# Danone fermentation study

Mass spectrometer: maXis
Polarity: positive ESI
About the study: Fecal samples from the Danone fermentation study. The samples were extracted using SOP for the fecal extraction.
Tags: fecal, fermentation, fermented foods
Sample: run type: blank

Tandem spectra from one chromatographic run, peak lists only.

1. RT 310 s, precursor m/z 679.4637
n;Ion m/z;intensity
1;365.1372;100.0
2;679.4601;55.3
3;337.1056;53.8
4;338.1098;20.8
5;366.1363;19.0
6;641.0353;4.5
7;280.9435;3.6
8;155.0997;3.4
9;288.7416;3.4
10;78.0465;3.3
11;444.5374;3.2
12;279.8999;3.1
13;172.0260;3.0
14;388.8379;3.0

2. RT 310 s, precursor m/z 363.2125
n;Ion m/z;intensity
1;363.2144;100.0
2;243.1017;19.7
3;303.0018;17.5
4;352.6671;16.9
5;81.0720;15.8
6;287.9406;15.8
7;317.3803;14.2
8;179.0948;13.7
9;318.0349;13.7
10;266.8952;13.1
11;163.0582;12.6
12;244.0899;12.6
13;136.9304;11.5
14;238.8958;10.4

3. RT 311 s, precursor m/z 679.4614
n;Ion m/z;intensity
1;679.4656;100.0
2;365.1374;98.5
3;337.1026;31.8
4;338.1053;20.2
5;366.1395;19.6
6;286.9888;5.9
7;523.8576;5.8
8;504.0128;5.5
9;337.0551;5.3
10;578.2204;4.6
11;674.7839;4.4
12;256.2461;4.3
13;510.9745;4.1
14;500.8244;3.8

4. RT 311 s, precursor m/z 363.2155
n;Ion m/z;intensity
1;363.2189;100.0
2;243.0995;45.1
3;341.9141;44.1
4;228.0196;31.2
5;351.3623;29.0
6;308.8720;26.9
7;281.1075;25.8
8;109.1024;23.6
9;340.2415;23.6
10;246.9725;22.6
11;295.0496;22.6
12;339.1798;21.5
13;284.9802;20.4
14;123.0780;19.4

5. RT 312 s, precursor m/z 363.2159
n;Ion m/z;intensity
1;363.2128;100.0
2;163.0702;18.3
3;145.0906;9.3
4;350.1181;9.3
5;328.3289;8.3
6;289.0175;8.0
7;312.0000;8.0
8;224.1883;7.5
9;264.9232;7.3
10;248.8510;6.8
11;97.0518;6.5
12;99.9874;6.3
13;198.9805;6.3
14;310.0355;6.3

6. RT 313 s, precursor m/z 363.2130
n;Ion m/z;intensity
1;363.2163;100.0
2;164.0822;13.2
3;163.0754;10.1
4;204.0574;6.8
5;105.0297;5.9
6;271.9651;5.3
7;316.8691;5.3
8;275.0353;5.1
9;339.3331;5.1
10;301.8916;4.9
11;106.0422;4.6
12;124.0131;4.2
13;283.2572;4.0
14;298.0423;3.8

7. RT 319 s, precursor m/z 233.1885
n;Ion m/z;intensity
1;233.1911;100.0
2;218.0721;45.5
3;105.0320;44.7
4;222.9318;29.5
5;163.0777;28.6
6;209.0667;25.0
7;154.9402;21.4
8;217.1568;21.4
9;167.9464;20.5
10;211.9362;20.5
11;182.9559;19.6
12;197.0186;17.9

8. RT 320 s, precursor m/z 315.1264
n;Ion m/z;intensity
1;149.0595;100.0
2;105.0326;14.4
3;150.0624;12.4
4;149.0360;3.7
5;95.0465;2.6

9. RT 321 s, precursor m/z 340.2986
n;Ion m/z;intensity
1;338.1081;100.0
2;163.0761;54.3
3;105.0341;8.0
4;141.1008;6.9
5;226.1562;5.3
6;294.0167;5.1
7;337.1056;4.9
8;252.9198;4.7
9;325.2612;4.7
10;165.1642;4.5
11;226.1015;4.2
12;240.2359;4.2
13;142.9417;3.8
14;220.8784;3.8

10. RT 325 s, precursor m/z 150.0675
n;Ion m/z;intensity
1;105.0310;100.0
2;107.0832;12.1

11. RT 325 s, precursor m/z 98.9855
n;Ion m/z;intensity
1;98.9845;100.0
2;87.0047;14.0

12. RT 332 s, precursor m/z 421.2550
n;Ion m/z;intensity
1;421.2567;100.0
2;375.0804;9.7
3;217.9248;9.4
4;223.1187;9.4
5;219.0327;9.1
6;382.8127;8.4
7;341.8759;8.1
8;164.9310;7.4
9;335.1349;7.1
10;419.0823;7.1
11;154.9369;6.8
12;326.0292;6.8
13;272.0901;6.5
14;416.8941;6.5

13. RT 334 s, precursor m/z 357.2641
n;Ion m/z;intensity
1;357.2610;100.0
2;163.0740;18.5
3;105.0322;11.0
4;355.2826;11.0
5;308.8828;6.8
6;300.9357;6.6
7;209.0187;6.4
8;272.8766;5.9
9;211.0295;5.5
10;91.0508;5.0
11;117.0353;5.0
12;333.9125;4.6
13;136.9288;4.3
14;331.0255;4.3

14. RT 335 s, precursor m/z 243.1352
n;Ion m/z;intensity
1;243.1340;100.0
2;85.1014;11.8
3;238.9381;8.8
4;182.9582;8.0
5;154.9413;6.9
6;99.1109;6.7
7;97.1000;6.4
8;164.9695;5.6
9;111.1157;5.1
10;231.9835;4.8
11;215.1618;4.5

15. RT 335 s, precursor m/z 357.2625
n;Ion m/z;intensity
1;357.2625;100.0
2;163.0782;18.8
3;332.8803;13.8
4;154.9491;9.6
5;256.7245;9.6
6;171.1224;7.8
7;204.0992;7.0
8;254.1787;7.0
9;355.2744;7.0
10;177.0248;6.5
11;254.9542;6.0
12;355.0486;6.0
13;313.1772;5.7
14;133.1042;5.5

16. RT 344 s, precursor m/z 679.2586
n;Ion m/z;intensity
1;365.1334;100.0
2;337.1028;46.4
3;366.1425;15.0
4;338.1089;8.4
5;177.0987;7.9
6;366.1823;6.4
7;217.0996;6.2
8;271.8513;5.6
9;362.8206;5.4
10;386.9986;5.4
11;163.0719;5.1
12;307.8413;5.1
13;392.8493;4.9
14;337.2117;4.7

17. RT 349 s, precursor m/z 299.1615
n;Ion m/z;intensity
1;299.1617;100.0
2;282.2790;18.4
3;279.2386;10.7
4;263.1995;10.5
5;181.1217;7.7
6;235.0331;7.7
7;246.0739;7.4
8;258.2824;6.6
9;283.9810;6.4
10;275.1610;5.6
11;281.2088;5.6
12;221.1875;5.4
13;118.0894;5.1
14;274.8913;5.1

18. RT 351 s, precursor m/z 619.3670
n;Ion m/z;intensity
1;619.3693;100.0
2;155.1131;9.2
3;238.9724;8.9
4;337.1186;8.4
5;314.8903;8.2
6;343.1704;8.2
7;307.1514;7.9
8;247.9341;7.6
9;573.3529;7.4
10;290.9006;7.1
11;450.3102;7.1
12;535.9714;7.1
13;478.0021;6.8
14;576.9345;6.8

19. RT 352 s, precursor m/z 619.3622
n;Ion m/z;intensity
1;619.3656;100.0
2;574.3747;16.5
3;273.0527;10.5
4;573.3442;9.2
5;573.9833;9.2
6;198.8186;8.9
7;106.0360;7.9
8;155.0101;7.9
9;337.0857;7.3
10;337.1146;7.3
11;136.9219;7.1
12;272.8847;7.1
13;438.7615;7.1
14;495.1714;7.1

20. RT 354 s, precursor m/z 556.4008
n;Ion m/z;intensity
1;242.2850;100.0
2;243.2941;24.9
3;203.0592;10.8
4;337.0779;10.5
5;451.0323;9.7
6;438.4891;8.9
7;262.9073;8.3
8;360.8845;8.3
9;547.2319;8.3
10;337.1031;7.5
11;271.2108;7.2
12;306.8459;7.2
13;523.9624;7.2
14;299.0460;6.9

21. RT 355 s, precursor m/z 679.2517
n;Ion m/z;intensity
1;365.1361;100.0
2;337.1066;35.5
3;366.1379;20.6
4;338.1080;17.5
5;155.1003;7.7
6;211.2647;6.8
7;258.9876;5.5
8;262.9282;5.5
9;213.0832;5.3
10;623.7170;5.3
11;479.0854;5.1
12;139.0691;5.0
13;656.9161;4.7
14;215.0223;4.3

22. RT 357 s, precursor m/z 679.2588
n;Ion m/z;intensity
1;365.1338;100.0
2;337.1056;52.9
3;366.1426;21.0
4;339.1065;6.9
5;418.9091;6.4
6;367.1342;6.2
7;586.9562;6.2
8;487.3907;5.4
9;313.3844;5.0
10;369.1042;4.9
11;364.9318;4.7
12;383.1623;4.7
13;338.1062;4.4
14;674.3984;4.4

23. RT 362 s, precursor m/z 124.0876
n;Ion m/z;intensity
1;124.0879;100.0
2;100.9488;6.6
3;84.9586;4.7

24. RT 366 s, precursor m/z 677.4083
n;Ion m/z;intensity
1;365.1368;100.0
2;337.1021;49.6
3;677.4098;49.6
4;366.1435;25.4
5;338.1082;10.2
6;367.1397;8.3
7;88.0479;6.7
8;366.0822;6.5
9;479.0763;6.5
10;573.3670;5.9
11;152.1657;5.7
12;164.9080;5.5
13;234.8872;5.5
14;199.9266;5.3

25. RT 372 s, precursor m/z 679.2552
n;Ion m/z;intensity
1;365.1363;100.0
2;337.1054;73.0
3;677.4103;27.0
4;366.1328;24.8
5;420.8889;7.2
6;338.1072;6.1
7;585.0330;5.9
8;350.2384;5.8
9;659.0568;5.4
10;444.9623;5.3
11;445.2360;5.3
12;484.9625;5.3
13;631.0353;5.1
14;163.0792;4.9

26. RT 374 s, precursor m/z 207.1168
n;Ion m/z;intensity
1;165.1146;100.0
2;105.0338;25.9
3;174.0985;24.7
4;148.0884;21.2
5;114.9915;16.5
6;166.1155;14.7
7;167.0995;14.1
8;204.9725;14.1
9;150.9668;9.4

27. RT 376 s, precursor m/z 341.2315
n;Ion m/z;intensity
1;163.0752;100.0
2;341.2299;24.3
3;339.1109;15.2
4;125.0220;6.9
5;168.1069;5.4
6;105.0331;5.2
7;113.0739;4.4
8;164.0817;4.4
9;318.8896;4.0
10;239.2244;3.7
11;265.9436;3.7
12;163.0496;3.5
13;217.0520;3.5
14;337.1107;3.5

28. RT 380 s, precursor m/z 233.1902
n;Ion m/z;intensity
1;233.1914;100.0
2;105.0339;20.2
3;217.1620;19.3
4;209.0633;13.9
5;161.0960;9.8
6;163.0763;7.8
7;190.8774;7.3
8;218.1648;7.1
9;218.0671;6.6
10;190.9712;5.9
11;215.0025;5.6
12;160.9885;5.4
13;192.9228;5.1
14;117.0017;4.4

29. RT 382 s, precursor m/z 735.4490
n;Ion m/z;intensity
1;735.4492;100.0
2;594.2078;8.6
3;689.4651;8.6
4;732.9996;7.5
5;173.1325;6.2
6;421.1465;6.0
7;647.3839;5.5
8;419.1795;5.3
9;728.0646;5.3
10;433.0471;5.1
11;570.4825;5.1
12;239.2220;4.9
13;689.3985;4.9
14;453.2408;4.6

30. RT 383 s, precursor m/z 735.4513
n;Ion m/z;intensity
1;735.4495;100.0
2;689.4467;12.7
3;631.4095;12.0
4;691.4406;11.2
5;732.5544;10.7
6;732.5239;9.5
7;205.1296;7.8
8;262.9064;7.8
9;443.5264;7.5
10;322.9835;7.0
11;518.8045;7.0
12;631.9145;7.0
13;337.0948;6.8
14;383.1826;6.5

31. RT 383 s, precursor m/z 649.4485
n;Ion m/z;intensity
1;337.1040;100.0
2;649.4545;25.8
3;338.1076;12.7
4;469.0545;7.0
5;451.0405;4.6
6;279.9137;3.1
7;339.1183;3.1
8;585.7532;2.9
9;353.0284;2.7
10;261.1058;2.4
11;211.0956;2.1
12;336.9643;2.1
13;337.0378;2.1
14;358.8181;2.1

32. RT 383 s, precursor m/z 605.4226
n;Ion m/z;intensity
1;605.4223;100.0
2;337.0992;8.1
3;101.0601;6.4
4;308.7884;4.9
5;290.8983;4.8
6;155.0098;4.4
7;385.1869;4.4
8;192.9291;4.0
9;159.1028;3.8
10;231.0087;3.8
11;375.0521;3.8
12;268.8823;3.7
13;355.6968;3.7
14;359.2565;3.7

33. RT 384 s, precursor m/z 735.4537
n;Ion m/z;intensity
1;735.4562;100.0
2;690.4548;12.5
3;362.1109;10.0
4;689.4772;10.0
5;479.0965;9.7
6;233.0734;9.1
7;721.0164;8.8
8;731.4825;8.8
9;338.0975;8.5
10;589.8879;8.5
11;533.8962;7.8
12;310.9088;7.5
13;544.7888;7.5
14;89.0606;6.9

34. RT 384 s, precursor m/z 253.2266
n;Ion m/z;intensity
1;253.2289;100.0
2;154.9412;6.6
3;196.8843;5.4
4;120.0136;4.8
5;105.0304;4.6
6;136.9198;4.2
7;229.0672;3.4
8;188.9093;3.2
9;226.8771;3.2

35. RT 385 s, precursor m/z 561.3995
n;Ion m/z;intensity
1;561.3975;100.0
2;178.1142;6.6
3;187.0030;6.4
4;410.1726;5.9
5;144.9511;5.7
6;89.0588;5.5
7;164.9336;5.0
8;170.9452;5.0
9;348.1131;5.0
10;542.4088;5.0
11;499.9670;4.8
12;255.0028;4.6
13;402.8656;4.4
14;322.8106;4.2

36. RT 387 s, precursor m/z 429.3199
n;Ion m/z;intensity
1;429.3145;100.0
2;226.9567;7.7
3;345.8638;7.7
4;371.0562;7.7
5;398.2971;7.7
6;210.8584;6.5
7;329.3081;6.5
8;155.0771;6.0
9;347.2616;6.0
10;288.8293;5.8
11;303.1171;5.8
12;116.9898;5.5
13;270.9296;5.3
14;385.9443;5.1

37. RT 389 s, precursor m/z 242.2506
n;Ion m/z;intensity
1;200.1997;100.0
2;85.1008;89.3
3;242.2508;61.7
4;142.9466;36.9
5;83.0817;20.6
6;230.0517;15.6
7;160.1237;14.9
8;99.1151;11.3

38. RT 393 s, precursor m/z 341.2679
n;Ion m/z;intensity
1;163.0737;100.0
2;341.2654;51.9
3;105.0343;15.5
4;164.0769;12.0
5;292.1076;6.9
6;299.1761;6.9
7;240.2686;6.5
8;339.2137;6.2
9;240.0966;6.0
10;261.0079;6.0
11;85.0755;5.6
12;282.8996;4.9
13;127.8292;4.2
14;210.9003;4.2

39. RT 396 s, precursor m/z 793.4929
n;Ion m/z;intensity
1;793.4874;100.0
2;603.0126;8.8
3;380.8804;8.1
4;399.2481;8.1
5;747.4789;8.1
6;440.5080;7.8
7;338.1154;7.1
8;337.1068;6.9
9;548.7153;6.9
10;551.6457;6.9
11;691.4788;6.6
12;477.2610;6.4
13;480.0877;6.4
14;183.0589;6.1

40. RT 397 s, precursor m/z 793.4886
n;Ion m/z;intensity
1;793.4922;100.0
2;747.4691;13.5
3;749.4821;8.2
4;88.0467;7.8
5;599.0545;7.2
6;645.7299;6.9
7;87.0393;6.2
8;431.2494;5.9
9;771.1592;5.5
10;177.1146;5.2
11;748.3956;5.1
12;714.7420;4.9
13;183.1463;4.7
14;481.3976;4.6

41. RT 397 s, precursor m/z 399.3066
n;Ion m/z;intensity
1;399.3110;100.0
2;337.1000;16.5
3;299.1671;15.6
4;311.2828;13.3
5;220.9281;9.5
6;300.8538;8.9
7;357.2344;8.9
8;291.8959;7.3
9;319.0224;7.0
10;389.2113;6.7
11;145.0375;6.3
12;163.0703;6.3
13;397.3286;6.3
14;287.1240;5.7

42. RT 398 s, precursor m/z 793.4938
n;Ion m/z;intensity
1;793.4901;100.0
2;748.4908;12.5
3;87.0427;11.5
4;747.4781;9.9
5;349.0475;7.3
6;382.8568;7.2
7;789.5414;7.0
8;598.7480;6.8
9;564.4853;6.3
10;790.5330;6.3
11;690.4737;6.1
12;251.8147;5.7
13;520.6777;5.7
14;164.9293;5.4

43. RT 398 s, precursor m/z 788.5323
n;Ion m/z;intensity
1;747.4800;100.0
2;87.0474;95.0
3;788.5366;90.0
4;145.0871;70.0
5;123.0572;50.0
6;562.8148;50.0
7;547.1250;48.3
8;324.8491;46.7
9;588.8859;45.0
10;394.8308;43.3
11;546.7536;43.3
12;428.8202;40.0
13;345.7953;38.3
14;445.2265;38.3

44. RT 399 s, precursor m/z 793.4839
n;Ion m/z;intensity
1;793.4908;100.0
2;747.4825;14.6
3;790.5956;13.0
4;365.1330;11.8
5;495.0052;10.6
6;266.8714;9.6
7;310.3012;9.0
8;416.8823;9.0
9;222.9451;8.4
10;494.5813;8.4
11;185.1654;8.1
12;187.0943;7.8
13;265.1633;7.8
14;487.3156;7.8

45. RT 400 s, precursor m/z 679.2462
n;Ion m/z;intensity
1;365.1373;100.0
2;337.1048;53.5
3;338.1115;28.9
4;366.1409;23.1
5;382.8708;12.2
6;337.0483;8.7
7;481.0917;7.2
8;677.4038;6.8
9;616.9766;6.0
10;641.0190;5.8
11;194.9745;5.4
12;523.0382;5.4
13;142.9506;5.2
14;484.9613;4.8

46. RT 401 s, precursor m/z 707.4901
n;Ion m/z;intensity
1;707.4841;100.0
2;366.1436;24.9
3;365.1325;23.0
4;337.1075;16.5
5;705.4514;10.9
6;370.8579;10.1
7;407.0367;9.9
8;704.5380;8.4
9;187.0887;6.9
10;132.0754;6.7
11;133.0876;6.7
12;180.8956;6.7
13;549.8480;6.7
14;329.8774;6.4

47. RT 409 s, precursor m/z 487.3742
n;Ion m/z;intensity
1;442.7823;100.0
2;196.1026;96.3
3;417.9046;96.3
4;422.7908;92.6
5;173.0732;88.9
6;354.7021;85.2
7;265.9749;81.4
8;337.1107;81.4
9;485.0521;77.7
10;284.0119;74.0
11;390.0036;74.0
12;485.2853;74.0
13;391.0184;70.3
14;429.0764;70.3

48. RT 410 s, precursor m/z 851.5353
n;Ion m/z;intensity
1;851.5361;100.0
2;805.5323;24.6
3;808.0369;11.3
4;788.0483;9.4
5;203.1258;8.5
6;807.9997;8.5
7;553.7350;8.2
8;638.6930;8.2
9;705.5966;7.4
10;848.5696;7.4
11;849.3510;7.4
12;756.7278;7.1
13;761.5349;7.1
14;345.6541;6.8

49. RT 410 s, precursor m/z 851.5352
n;Ion m/z;intensity
1;851.5343;100.0
2;807.9993;10.6
3;847.5901;9.1
4;805.5294;6.9
5;821.5204;4.4
6;150.9432;4.3
7;623.8107;4.0
8;666.6861;4.0
9;682.7271;3.8
10;599.2884;3.6
11;275.0870;3.5
12;657.7114;3.5
13;848.6039;3.5
14;245.9351;3.2

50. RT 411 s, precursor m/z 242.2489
n;Ion m/z;intensity
1;242.2502;100.0
2;142.9474;20.7
3;99.1126;6.0
4;142.9229;5.9
5;85.0995;4.7
6;183.1748;4.7
7;191.0227;3.1
8;223.1713;2.9
9;227.1613;2.8

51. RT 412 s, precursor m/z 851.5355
n;Ion m/z;intensity
1;851.5253;100.0
2;847.5854;17.6
3;337.1059;13.2
4;806.5422;9.3
5;805.5475;8.8
6;690.4841;6.1
7;805.4872;5.7
8;335.8173;4.9
9;848.5816;4.7
10;535.3270;4.6
11;577.5349;4.4
12;761.5764;4.4
13;179.0495;4.2
14;194.9210;4.1

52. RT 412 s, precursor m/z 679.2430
n;Ion m/z;intensity
1;365.1361;100.0
2;337.1022;45.5
3;366.1386;15.6
4;338.1178;7.2
5;142.9455;5.2
6;276.9844;4.2
7;677.3915;4.2
8;342.0376;4.1
9;158.9630;4.0
10;367.1541;3.7
11;330.8600;3.5
12;529.3533;3.5
13;573.3805;3.5
14;677.4442;3.5

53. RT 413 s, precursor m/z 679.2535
n;Ion m/z;intensity
1;365.1352;100.0
2;337.1057;51.8
3;366.1409;39.3
4;338.1163;10.0
5;677.4099;7.5
6;359.2658;6.6
7;367.1483;6.6
8;620.9617;5.6
9;222.8879;5.0
10;353.2894;5.0
11;677.0344;4.5
12;194.1296;4.4
13;554.7413;4.4
14;335.1706;4.2

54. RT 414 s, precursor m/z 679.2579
n;Ion m/z;intensity
1;365.1386;100.0
2;337.1031;43.7
3;366.1421;38.7
4;338.1068;13.7
5;367.1440;12.5
6;338.1448;7.1
7;677.3778;6.1
8;133.9860;5.4
9;164.9209;5.4
10;580.1845;5.4
11;163.0751;5.0
12;630.7729;5.0
13;272.9481;4.8
14;117.0704;4.6

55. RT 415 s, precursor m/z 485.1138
n;Ion m/z;intensity
1;485.1125;100.0
2;301.0749;7.6
3;297.0641;5.0
4;482.5554;4.7
5;143.0120;4.4
6;403.1642;4.4
7;390.0143;4.2
8;130.0958;4.0
9;366.1284;4.0
10;371.2032;4.0
11;118.0952;3.9
12;386.8675;3.7
13;444.8939;3.7
14;318.3702;3.6

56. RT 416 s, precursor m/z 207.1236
n;Ion m/z;intensity
1;207.1254;100.0
2;165.1130;31.4
3;166.1053;11.2
4;199.0458;7.4
5;148.0837;5.5
6;151.1181;4.3
7;105.0341;3.8
8;124.0876;3.8
9;149.0884;3.4

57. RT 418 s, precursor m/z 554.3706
n;Ion m/z;intensity
1;554.3735;100.0
2;337.1090;28.5
3;338.1225;14.1
4;142.9486;13.5
5;175.1279;13.3
6;186.1261;11.3
7;151.9906;11.1
8;551.6567;8.0
9;484.2938;7.8
10;242.2793;7.6
11;292.9067;7.0
12;339.1187;7.0
13;244.1642;5.9
14;419.2328;5.9

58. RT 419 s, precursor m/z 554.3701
n;Ion m/z;intensity
1;554.3743;100.0
2;142.9482;28.5
3;337.1022;28.1
4;175.1304;20.6
5;186.1193;19.8
6;215.1456;19.0
7;164.9235;16.2
8;262.9045;15.0
9;124.0817;14.2
10;302.2168;11.9
11;447.2927;11.1
12;117.0895;10.7
13;349.9939;9.9
14;408.0516;9.9

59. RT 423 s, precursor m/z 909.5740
n;Ion m/z;intensity
1;909.5705;100.0
2;905.6299;17.2
3;806.5227;8.4
4;863.5576;7.7
5;451.7913;5.3
6;856.4216;4.4
7;808.5306;4.2
8;907.2775;4.2
9;822.5262;4.0
10;822.5756;4.0
11;907.3457;4.0
12;277.1489;3.9
13;328.8591;3.9
14;360.8936;3.9

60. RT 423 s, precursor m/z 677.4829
n;Ion m/z;intensity
1;365.1355;100.0
2;677.4772;69.0
3;337.1074;41.9
4;366.1393;20.0
5;164.9273;15.5
6;338.1049;13.8
7;641.2203;8.9
8;354.0355;6.2
9;266.0048;5.8
10;262.9120;5.2
11;89.0578;5.0
12;244.8768;5.0
13;439.2586;4.8
14;163.0734;4.5

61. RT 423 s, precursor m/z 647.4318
n;Ion m/z;intensity
1;337.1037;100.0
2;647.4240;24.4
3;338.1064;18.5
4;644.4899;7.9
5;469.0590;5.8
6;117.0933;5.3
7;549.2833;5.3
8;511.9977;5.0
9;337.0441;4.1
10;318.7913;3.9
11;365.1389;3.9
12;453.0406;3.8
13;186.9105;3.6
14;453.0874;3.6

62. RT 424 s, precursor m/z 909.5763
n;Ion m/z;intensity
1;909.5755;100.0
2;905.6150;5.6
3;864.5673;4.1
4;499.1738;3.5
5;572.7563;3.5
6;906.6395;3.5
7;570.3230;3.4
8;117.0930;3.3
9;190.1264;2.9
10;712.7989;2.8
11;203.1323;2.6
12;710.9149;2.5
13;718.4808;2.5
14;164.9316;2.4

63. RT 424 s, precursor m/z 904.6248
n;Ion m/z;intensity
1;904.6178;100.0
2;863.5648;65.1
3;663.8708;32.6
4;437.2767;28.7
5;256.8889;25.6
6;260.1726;21.7
7;782.0724;20.9
8;201.1171;20.2
9;578.5013;20.2
10;203.1043;18.6
11;600.8270;18.6
12;377.9990;17.8
13;420.1497;17.8
14;561.3116;17.8

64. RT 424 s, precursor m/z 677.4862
n;Ion m/z;intensity
1;365.1357;100.0
2;337.1078;54.6
3;366.1428;31.5
4;677.4946;28.2
5;164.9267;10.9
6;338.1097;8.9
7;187.0033;7.0
8;564.9331;6.3
9;262.9175;5.8
10;149.0268;5.1
11;300.7812;4.7
12;577.1826;4.6
13;134.0893;4.4
14;137.1133;4.4

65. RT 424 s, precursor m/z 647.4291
n;Ion m/z;intensity
1;337.1057;100.0
2;647.4367;28.0
3;338.1053;5.9
4;338.0696;5.4
5;644.4882;5.2
6;177.1083;4.1
7;625.9131;3.8
8;451.0265;3.6
9;310.3221;3.2
10;338.7635;3.1
11;457.0599;3.1
12;118.0569;2.8
13;469.0529;2.8
14;220.0532;2.7

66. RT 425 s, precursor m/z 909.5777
n;Ion m/z;intensity
1;909.5791;100.0
2;864.5803;6.3
3;863.5709;5.8
4;337.0753;5.4
5;87.0445;5.2
6;905.6489;5.2
7;906.6339;4.3
8;470.8108;4.1
9;649.1079;4.1
10;813.3027;4.0
11;548.7268;3.7
12;296.8497;3.6
13;862.8573;3.4
14;382.8467;3.3

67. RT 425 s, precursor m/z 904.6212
n;Ion m/z;intensity
1;904.6129;100.0
2;87.0445;72.3
3;863.5693;39.4
4;145.0914;35.0
5;748.7972;26.3
6;117.0975;25.5
7;99.0786;24.8
8;745.0505;21.2
9;203.1276;20.4
10;760.5242;17.5
11;457.1544;16.8
12;764.4843;16.8
13;192.9240;16.1
14;444.9493;16.1

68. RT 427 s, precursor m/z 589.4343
n;Ion m/z;intensity
1;589.4286;100.0
2;338.1120;10.8
3;520.2444;10.1
4;442.9970;9.4
5;444.9732;9.4
6;288.9045;8.8
7;407.7852;8.8
8;587.1779;8.8
9;232.9270;8.4
10;222.8772;8.1
11;262.9077;8.1
12;494.0362;8.1
13;337.0936;7.7
14;518.7520;7.4

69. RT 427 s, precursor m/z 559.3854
n;Ion m/z;intensity
1;559.3795;100.0
2;339.1163;9.6
3;87.0434;9.0
4;233.1748;8.7
5;328.8411;7.5
6;333.2052;7.2
7;122.9158;6.6
8;262.9016;6.6
9;524.3214;6.6
10;178.0256;6.0
11;500.7533;6.0
12;382.8033;5.7
13;500.8122;5.7
14;557.3857;5.7

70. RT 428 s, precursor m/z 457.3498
n;Ion m/z;intensity
1;457.3481;100.0
2;142.9497;14.5
3;164.9215;13.5
4;337.0973;9.6
5;233.0398;6.7
6;282.9003;6.7
7;379.0157;6.4
8;200.9516;5.7
9;202.9940;5.7
10;327.1477;5.7
11;428.7864;5.5
12;136.9317;5.3
13;177.0857;5.3
14;244.8946;5.0

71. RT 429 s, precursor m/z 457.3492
n;Ion m/z;intensity
1;457.3504;100.0
2;337.0992;22.2
3;142.9494;14.0
4;164.9320;8.3
5;274.1212;6.6
6;258.0945;4.8
7;326.8458;4.7
8;244.9106;3.8
9;279.2330;3.6
10;455.3807;3.3
11;211.2423;3.2
12;241.2049;3.2
13;289.2247;3.2
14;346.7433;2.7

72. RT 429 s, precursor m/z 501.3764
n;Ion m/z;intensity
1;501.3806;100.0
2;498.2756;11.8
3;365.9785;9.0
4;382.8709;7.6
5;334.0795;6.2
6;266.8744;5.9
7;245.8727;5.7
8;359.0177;5.7
9;475.0785;5.7
10;87.0448;5.2
11;355.0966;5.2
12;383.1660;5.2
13;481.0223;5.0
14;101.0645;4.7

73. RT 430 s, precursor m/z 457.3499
n;Ion m/z;intensity
1;457.3508;100.0
2;337.1051;12.4
3;318.3129;9.8
4;160.9569;6.7
5;158.9988;6.5
6;385.3262;5.9
7;142.9330;5.6
8;455.6649;5.6
9;324.0308;5.3
10;262.9078;5.1

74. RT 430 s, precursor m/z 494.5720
n;Ion m/z;intensity
1;459.2226;100.0
2;475.2908;97.4
3;251.0484;94.8
4;419.2319;94.8
5;283.2260;82.1
6;436.9650;82.1
7;166.0536;74.4
8;363.1695;71.8
9;288.9100;69.2
10;307.1772;69.2
11;470.1754;69.2
12;285.8940;66.7
13;367.7404;61.5
14;479.3940;61.5

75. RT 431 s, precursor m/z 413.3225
n;Ion m/z;intensity
1;413.3268;100.0
2;149.0608;34.4
3;101.0740;6.7
4;233.0781;5.6
5;411.4814;5.4
6;390.8538;5.0
7;97.0990;4.4
8;203.1279;4.4
9;164.9352;4.2
10;348.8061;4.2
11;354.8839;4.2
12;234.0839;4.0
13;368.2129;4.0
14;392.9817;4.0

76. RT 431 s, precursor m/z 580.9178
n;Ion m/z;intensity
1;382.8624;100.0
2;365.1360;97.1
3;117.0937;88.6
4;338.0975;64.3
5;306.1041;52.9
6;365.0835;47.1
7;118.0924;45.7
8;284.9088;45.7
9;280.9775;41.4
10;409.8437;38.6
11;186.1242;37.1
12;177.1116;35.7
13;428.7836;35.7
14;445.2804;35.7

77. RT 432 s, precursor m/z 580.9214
n;Ion m/z;intensity
1;365.1362;100.0
2;572.4036;83.6
3;360.2606;72.7
4;337.1021;70.9
5;273.1876;63.6
6;280.8435;61.8
7;278.9289;54.5
8;284.8907;47.3
9;192.1898;45.5
10;328.8416;43.6
11;578.3704;43.6
12;117.0880;38.2
13;177.1121;38.2
14;382.8568;38.2

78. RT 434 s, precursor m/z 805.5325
n;Ion m/z;intensity
1;805.5258;100.0
2;759.5013;16.1
3;164.9357;11.9
4;801.5821;11.4
5;137.0968;9.4
6;447.0229;8.9
7;363.9047;8.1
8;461.0404;8.1
9;133.0858;7.8
10;102.0648;7.2
11;439.2650;7.2
12;221.0564;6.9
13;765.4916;6.9
14;457.1068;6.7

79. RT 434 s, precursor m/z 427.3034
n;Ion m/z;intensity
1;427.3048;100.0
2;425.2772;13.2
3;287.1699;9.4
4;235.2471;9.1
5;105.0700;8.2
6;133.0974;7.3
7;381.3021;7.3
8;201.0051;6.4
9;373.8324;6.4
10;312.8528;6.1
11;410.2655;6.1
12;264.1640;5.8
13;380.7982;4.7

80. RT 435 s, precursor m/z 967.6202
n;Ion m/z;intensity
1;967.6151;100.0
2;87.0443;15.0
3;921.6049;15.0
4;262.9020;11.8
5;243.9825;10.4
6;454.9744;10.1
7;337.1005;8.9
8;89.0468;8.4
9;140.0699;8.1
10;365.1395;8.1
11;768.8524;7.8
12;963.6102;7.8
13;943.0850;7.5
14;169.0812;7.2

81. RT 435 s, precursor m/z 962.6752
n;Ion m/z;intensity
1;962.6655;100.0
2;87.0432;31.4
3;922.6197;17.8
4;408.9994;13.1
5;85.0679;12.7
6;198.0943;12.7
7;602.9196;12.7
8;101.0942;12.2
9;959.6183;12.2
10;233.1659;11.7
11;773.2407;11.7
12;832.5582;11.7
13;243.1035;11.3
14;769.5092;11.3

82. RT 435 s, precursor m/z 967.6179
n;Ion m/z;intensity
1;967.6184;100.0
2;921.6052;10.0
3;87.0423;7.3
4;963.6660;7.0
5;964.6633;5.6
6;577.0344;4.5
7;922.5938;4.1
8;714.0413;4.0
9;922.6392;3.7
10;948.9681;3.7
11;608.7867;3.5
12;643.2993;3.5
13;213.1257;3.2
14;261.1764;3.2

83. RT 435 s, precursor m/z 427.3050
n;Ion m/z;intensity
1;427.3038;100.0
2;425.2898;9.5
3;382.9315;6.6
4;425.2224;6.6
5;192.9895;5.9
6;289.2878;5.4
7;190.9197;5.2
8;309.8311;5.2
9;111.1094;5.0
10;323.8173;5.0
11;411.2772;5.0
12;174.9828;4.7
13;176.9846;4.3
14;168.8316;3.8

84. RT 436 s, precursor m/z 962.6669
n;Ion m/z;intensity
1;962.6625;100.0
2;87.0415;48.2
3;671.4252;36.0
4;921.5663;32.4
5;344.2513;29.0
6;131.0677;27.2
7;636.6472;26.3
8;842.6538;25.4
9;550.7136;21.9
10;525.2708;21.1
11;738.8507;21.1
12;185.0237;20.2
13;188.0998;20.2
14;359.0114;20.2

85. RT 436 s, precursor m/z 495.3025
n;Ion m/z;intensity
1;495.3015;100.0
2;87.0424;52.0
3;309.0433;46.7
4;492.3575;44.2
5;283.1742;41.6
6;154.9458;39.0
7;437.8364;35.1
8;272.8740;32.5
9;419.2410;32.5
10;206.1144;28.6
11;241.2544;27.3
12;306.8530;26.0
13;242.2321;24.7
14;394.8230;24.7

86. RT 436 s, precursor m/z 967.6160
n;Ion m/z;intensity
1;967.6211;100.0
2;963.6758;15.1
3;140.0720;6.2
4;921.6112;6.1
5;922.6195;4.6
6;337.1029;4.5
7;457.0638;4.5
8;802.3193;4.4
9;366.1380;3.4
10;965.6680;3.0
11;583.0477;2.9
12;964.6437;2.9
13;191.9370;2.8
14;781.4779;2.8

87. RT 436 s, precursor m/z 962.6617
n;Ion m/z;intensity
1;962.6583;100.0
2;87.0444;41.2
3;921.6483;24.0
4;922.6407;23.0
5;863.5637;19.6
6;921.6145;18.6
7;426.8224;16.7
8;203.1347;15.7
9;337.1121;15.7
10;428.7969;14.7
11;614.5930;13.2
12;233.1750;12.7
13;318.7929;12.3
14;372.2476;12.3

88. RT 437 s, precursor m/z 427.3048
n;Ion m/z;intensity
1;427.3002;100.0
2;425.2913;20.2
3;137.0619;5.6
4;266.8253;5.2
5;176.9247;4.8
6;177.0791;4.3
7;393.2932;3.9
8;384.7792;3.7
9;209.0714;3.5
10;405.4243;3.3
11;142.9473;3.0
12;311.2983;3.0

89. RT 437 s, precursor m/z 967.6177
n;Ion m/z;intensity
1;967.6198;100.0
2;963.6693;16.4
3;337.1102;8.5
4;288.8617;6.3
5;921.6209;6.1
6;922.6256;5.6
7;359.3025;5.5
8;964.6707;5.3
9;747.4753;4.9
10;953.1509;4.8
11;560.7291;4.5
12;962.6668;4.3
13;931.9451;4.2
14;220.0264;3.6

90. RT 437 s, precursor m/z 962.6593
n;Ion m/z;intensity
1;87.0430;100.0
2;962.6562;76.6
3;337.1096;43.3
4;875.6282;27.7
5;855.9141;24.8
6;921.6437;24.1
7;520.2649;23.4
8;440.7788;19.9
9;921.6055;19.9
10;293.1614;18.4
11;164.9300;17.7
12;203.1267;17.7
13;650.3063;17.7
14;378.0315;17.0

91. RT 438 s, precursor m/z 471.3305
n;Ion m/z;intensity
1;471.3324;100.0
2;233.1748;11.2
3;469.3043;7.1
4;468.5345;6.6
5;403.2770;6.2
6;77.0589;6.0
7;371.1805;5.1
8;197.0092;4.9
9;283.2717;4.9
10;337.0976;4.7
11;251.0428;4.3
12;266.8782;4.3
13;411.2424;4.3
14;85.1043;4.1
